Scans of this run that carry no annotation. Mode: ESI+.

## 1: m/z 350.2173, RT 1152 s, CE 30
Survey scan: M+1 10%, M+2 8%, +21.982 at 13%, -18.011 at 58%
78.2178 100.0;
50.2091 94.6

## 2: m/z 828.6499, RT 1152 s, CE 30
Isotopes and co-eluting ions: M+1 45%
184.0726 100.0;
700.7507 78.8;
174.6670 65.6;
97.5426 62.3

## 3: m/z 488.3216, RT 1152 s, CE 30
88.1122 100.0;
102.1274 31.8;
372.2341 25.8;
72.5481 23.7;
59.3251 23.4;
148.3026 22.1;
79.8393 21.6;
215.5367 21.1

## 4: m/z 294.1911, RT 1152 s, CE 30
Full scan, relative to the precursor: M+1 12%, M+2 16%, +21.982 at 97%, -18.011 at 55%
93.2044 100.0;
100.5491 89.9;
97.4077 89.7;
58.7136 87.3;
271.9994 84.5;
145.8011 81.5

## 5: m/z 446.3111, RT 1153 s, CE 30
88.1118 100.0;
102.1275 19.2;
58.3137 15.0;
66.1951 14.5;
74.5165 13.7;
120.0046 12.8;
309.6247 11.9;
93.4786 11.6;
191.7384 11.5

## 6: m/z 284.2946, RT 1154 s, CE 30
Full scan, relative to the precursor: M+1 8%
284.2952 100.0;
112.3501 21.7;
52.2896 19.8;
53.9166 17.8;
176.3798 17.7;
124.7720 17.1;
59.0614 16.2

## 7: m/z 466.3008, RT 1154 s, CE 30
88.1118 100.0;
215.5538 71.1;
126.2317 61.9;
97.7000 58.3;
325.3050 57.7;
163.5351 56.1;
60.3207 53.9

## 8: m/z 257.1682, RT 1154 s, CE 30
257.1688 100.0;
62.3426 15.3;
118.6880 13.6;
50.4237 11.7

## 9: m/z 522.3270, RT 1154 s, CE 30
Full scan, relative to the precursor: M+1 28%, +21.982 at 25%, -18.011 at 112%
88.1121 100.0;
102.1280 56.5;
59.0604 38.9;
64.9331 33.7;
256.7860 32.4

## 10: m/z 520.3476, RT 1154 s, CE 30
88.1119 100.0;
102.1282 34.7;
73.0677 24.2;
84.9807 21.4

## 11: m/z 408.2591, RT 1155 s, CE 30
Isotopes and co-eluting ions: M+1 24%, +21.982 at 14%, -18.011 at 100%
195.1227 100.0;
72.0991 88.2;
172.7860 76.7;
65.2614 71.7

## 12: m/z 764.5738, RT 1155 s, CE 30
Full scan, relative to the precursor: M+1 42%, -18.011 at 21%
102.1274 100.0;
88.1116 5.0;
193.8587 4.5;
214.9308 4.4

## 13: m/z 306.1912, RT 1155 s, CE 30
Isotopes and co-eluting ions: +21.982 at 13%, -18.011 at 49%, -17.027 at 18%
123.5720 100.0;
76.3290 92.9;
208.0399 88.4;
99.9279 88.2;
157.5515 82.8;
198.2142 77.3;
52.4137 73.7;
75.7787 70.2

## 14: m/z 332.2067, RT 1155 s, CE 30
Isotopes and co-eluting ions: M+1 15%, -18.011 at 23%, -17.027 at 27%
88.1118 100.0;
72.0614 65.6;
328.9789 64.2;
275.3351 61.4;
99.9886 59.5;
266.0140 59.1;
135.1460 58.2;
69.8871 55.8

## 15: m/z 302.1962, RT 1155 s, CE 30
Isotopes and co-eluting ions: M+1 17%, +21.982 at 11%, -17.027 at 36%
99.0440 100.0;
56.7283 84.0;
107.2643 81.4;
61.3389 78.5;
155.7459 75.1;
85.2124 68.5;
92.2123 66.9;
246.2558 65.5

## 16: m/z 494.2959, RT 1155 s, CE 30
102.1272 100.0;
265.2207 50.5;
88.1121 46.2;
107.0599 45.3

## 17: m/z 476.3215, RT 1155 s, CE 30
88.1121 100.0;
59.0602 43.7;
102.1271 41.8;
271.8879 36.5;
382.8404 30.6;
227.1210 29.8

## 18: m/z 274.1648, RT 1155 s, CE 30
239.1268 100.0;
113.0594 97.0;
246.7720 85.4;
176.7970 85.2;
225.1529 78.2

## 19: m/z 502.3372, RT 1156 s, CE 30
88.1119 100.0;
102.1282 27.1;
361.9888 20.5;
60.0809 18.4

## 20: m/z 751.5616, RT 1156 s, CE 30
88.1120 100.0;
507.4315 12.0;
89.1154 11.1;
493.4133 6.3;
610.7043 5.6;
285.3218 5.2;
91.8647 4.9;
199.2471 4.7

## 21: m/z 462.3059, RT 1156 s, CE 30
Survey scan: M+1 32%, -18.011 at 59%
88.1116 100.0;
102.1272 44.4;
169.1115 18.2;
136.4626 17.0;
76.4546 15.5

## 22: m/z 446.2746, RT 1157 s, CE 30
88.1119 100.0;
102.1275 41.0;
391.1967 18.3;
59.0603 17.0

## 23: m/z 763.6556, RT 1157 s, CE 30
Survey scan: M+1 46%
102.1275 100.0;
268.0089 19.3

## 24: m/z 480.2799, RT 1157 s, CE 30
88.1119 100.0;
89.1152 22.0;
58.7539 12.4;
59.4127 10.9;
111.6691 10.8;
99.3208 10.5;
60.9579 10.2

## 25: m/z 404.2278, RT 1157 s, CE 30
88.1117 100.0;
87.0886 18.7;
145.9450 18.6;
286.0805 18.4

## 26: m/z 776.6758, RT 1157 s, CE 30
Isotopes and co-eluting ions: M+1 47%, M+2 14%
184.0732 100.0;
89.0601 77.5;
118.1204 72.3;
83.0713 71.0

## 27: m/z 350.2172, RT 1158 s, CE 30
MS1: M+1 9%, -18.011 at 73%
148.5860 100.0;
114.4495 83.2;
104.5382 82.8;
112.8212 82.6;
270.8278 77.1;
113.4178 71.4

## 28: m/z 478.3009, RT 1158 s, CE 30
88.1119 100.0

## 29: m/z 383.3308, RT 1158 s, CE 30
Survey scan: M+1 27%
383.3310 100.0;
247.2417 16.7;
88.1120 15.5;
347.7249 15.5;
167.1953 14.4;
115.9626 13.5

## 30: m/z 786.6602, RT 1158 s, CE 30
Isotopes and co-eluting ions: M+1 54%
184.0742 100.0;
88.1119 74.3;
132.0685 59.7;
169.0113 56.6

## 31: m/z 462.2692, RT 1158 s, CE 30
88.1121 100.0;
102.1279 52.3;
50.0344 30.1;
61.0151 25.1

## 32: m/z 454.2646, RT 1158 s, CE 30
176.9256 100.0;
101.5582 88.5;
72.8836 76.9

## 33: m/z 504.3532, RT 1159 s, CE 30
88.1122 100.0;
102.1276 38.7;
74.0968 36.4;
472.5284 33.9;
350.2029 33.3;
78.0410 33.0;
471.4214 32.1;
201.0521 31.0

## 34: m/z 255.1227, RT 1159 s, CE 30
78.0085 100.0;
203.1281 100.0;
85.9347 93.1;
199.9124 90.1

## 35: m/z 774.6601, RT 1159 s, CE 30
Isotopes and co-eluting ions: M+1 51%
184.0744 100.0;
531.4459 81.8;
638.6993 61.7;
631.0925 58.3

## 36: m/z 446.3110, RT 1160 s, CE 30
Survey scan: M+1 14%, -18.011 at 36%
88.1118 100.0;
102.1270 30.0;
232.8773 17.1;
113.8486 15.7;
360.3264 14.0;
349.2646 14.0

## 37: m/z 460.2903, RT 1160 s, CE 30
88.1121 100.0;
159.0653 97.6;
119.0856 81.7;
383.3159 63.5;
102.1274 51.2;
135.0807 26.7

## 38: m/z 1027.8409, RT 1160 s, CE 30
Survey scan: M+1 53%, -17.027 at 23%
168.7126 100.0;
127.9050 94.0

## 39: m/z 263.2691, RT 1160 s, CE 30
132.1381 100.0;
146.1539 13.2;
193.1958 9.0;
86.0648 7.5

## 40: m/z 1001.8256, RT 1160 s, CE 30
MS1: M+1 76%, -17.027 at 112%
115.1655 100.0;
166.3698 85.7;
357.9243 80.2

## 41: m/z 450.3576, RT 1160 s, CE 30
88.1118 100.0;
60.0807 65.6;
59.0602 44.9;
74.9220 16.9

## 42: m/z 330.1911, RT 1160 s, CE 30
88.1121 100.0;
80.9944 69.1;
233.2530 61.3;
144.9405 60.8

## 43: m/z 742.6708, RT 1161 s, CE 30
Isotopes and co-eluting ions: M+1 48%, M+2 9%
337.2745 100.0;
127.1804 68.4

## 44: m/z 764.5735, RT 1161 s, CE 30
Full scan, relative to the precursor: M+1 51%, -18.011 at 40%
102.1276 100.0;
281.8977 5.9;
317.8357 5.9;
639.9577 5.7

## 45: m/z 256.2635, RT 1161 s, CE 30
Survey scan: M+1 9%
256.2630 100.0;
194.0095 11.8;
109.9137 10.4;
56.0247 9.5

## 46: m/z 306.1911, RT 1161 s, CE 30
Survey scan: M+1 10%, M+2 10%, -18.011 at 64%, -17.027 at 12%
227.3176 100.0;
52.0684 97.8;
219.3817 96.2;
56.0310 91.9;
77.6549 90.9;
66.5580 87.5;
97.7710 80.2;
94.6517 78.5;
84.5627 76.5;
59.4496 74.2

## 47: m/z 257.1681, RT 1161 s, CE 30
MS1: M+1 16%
257.1680 100.0;
147.9229 14.6;
151.1528 13.9

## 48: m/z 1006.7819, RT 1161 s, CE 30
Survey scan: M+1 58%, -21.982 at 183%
120.9661 100.0;
430.2683 97.7;
599.5000 96.6;
577.5168 77.1;
402.2447 73.9;
139.0991 67.7

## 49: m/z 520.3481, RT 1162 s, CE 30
88.1121 100.0;
59.0605 44.2;
102.1271 38.9

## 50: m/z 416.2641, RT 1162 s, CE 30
88.1121 100.0;
102.1277 30.6;
52.2351 27.1;
123.9892 24.8

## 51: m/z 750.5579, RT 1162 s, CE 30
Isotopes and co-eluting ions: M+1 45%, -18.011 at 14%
88.1120 100.0;
506.4305 9.6;
492.4135 5.7;
507.4369 5.3

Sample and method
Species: Caenorhabditis elegans
Mass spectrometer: Thermo Orbitrap ID-X Tribrid
Study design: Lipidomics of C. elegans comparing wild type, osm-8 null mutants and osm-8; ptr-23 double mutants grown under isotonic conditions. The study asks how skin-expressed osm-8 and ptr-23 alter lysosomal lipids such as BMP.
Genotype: osm-8(dr170) mutant
Material: whole worms (day 1 adults)
Time: day 1 adult
Method: positive mode lipidomics, C18
Medium: NGM plates with OP50, 51 mM NaCl
Title: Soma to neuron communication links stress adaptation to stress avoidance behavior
